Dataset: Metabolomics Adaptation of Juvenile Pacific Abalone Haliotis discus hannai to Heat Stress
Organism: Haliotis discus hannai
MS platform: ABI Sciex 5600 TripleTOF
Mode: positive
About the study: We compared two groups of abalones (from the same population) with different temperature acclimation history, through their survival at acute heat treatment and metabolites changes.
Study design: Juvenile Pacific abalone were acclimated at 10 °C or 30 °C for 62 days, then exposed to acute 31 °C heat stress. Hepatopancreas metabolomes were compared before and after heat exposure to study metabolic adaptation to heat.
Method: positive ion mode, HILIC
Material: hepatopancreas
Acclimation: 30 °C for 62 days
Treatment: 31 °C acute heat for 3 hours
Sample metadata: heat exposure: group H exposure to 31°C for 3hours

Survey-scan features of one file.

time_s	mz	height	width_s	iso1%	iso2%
431	277.138	3.6e3	5	-	-
431	1194.877	2.9e3	3	-	-
431	244.200	2.8e3	34	-	-
432	365.104	1.1e4	3	-	-
432	263.122	6.5e3	4	-	-
432	343.124	3.5e3	3	-	-
432	360.147	3.2e3	4	-	-
433	763.843	3.3e3	3	92	-
433	690.279	3.2e3	5	61	-
433	527.155	1.1e4	5	-	-
433	522.201	8.9e3	7	27	-
433	397.242	8.2e3	4	22	-
433	284.052	6.2e3	7	-	-
433	201.122	4.4e3	5	-	-
433	487.163	3.5e3	7	-	-
433	126.090	3.1e3	4	-	-
433	502.174	2.5e3	9	-	-
434	407.227	2.5e4	9	24	6
434	581.227	3.8e3	3	-	-
435	480.039	3.7e3	4	-	-
435	742.285	2.5e3	3	-	-
436	515.755	7.4e3	4	51	-
436	1030.502	5.2e3	4	59	-
436	493.802	3.8e3	4	53	-
436	411.258	2.9e3	5	-	-
436	643.203	2.7e3	9	33	-
436	282.130	2.5e3	3	-	-
437	1166.391	6.7e3	4	54	-
437	337.168	3.9e3	3	-	-
438	218.604	9.0e3	8	-	-
438	816.322	2.5e3	4	90	-
438	196.591	2.5e3	12	-	-
438	961.913	6.1e3	4	105	-
438	948.443	3.0e3	3	91	-
439	832.865	4.2e3	4	98	-
439	665.329	2.6e3	3	39	-
440	853.367	2.7e4	5	40	12
440	932.370	1.4e4	4	40	12
440	910.387	1.1e4	4	45	14
440	249.624	1.1e4	4	24	-
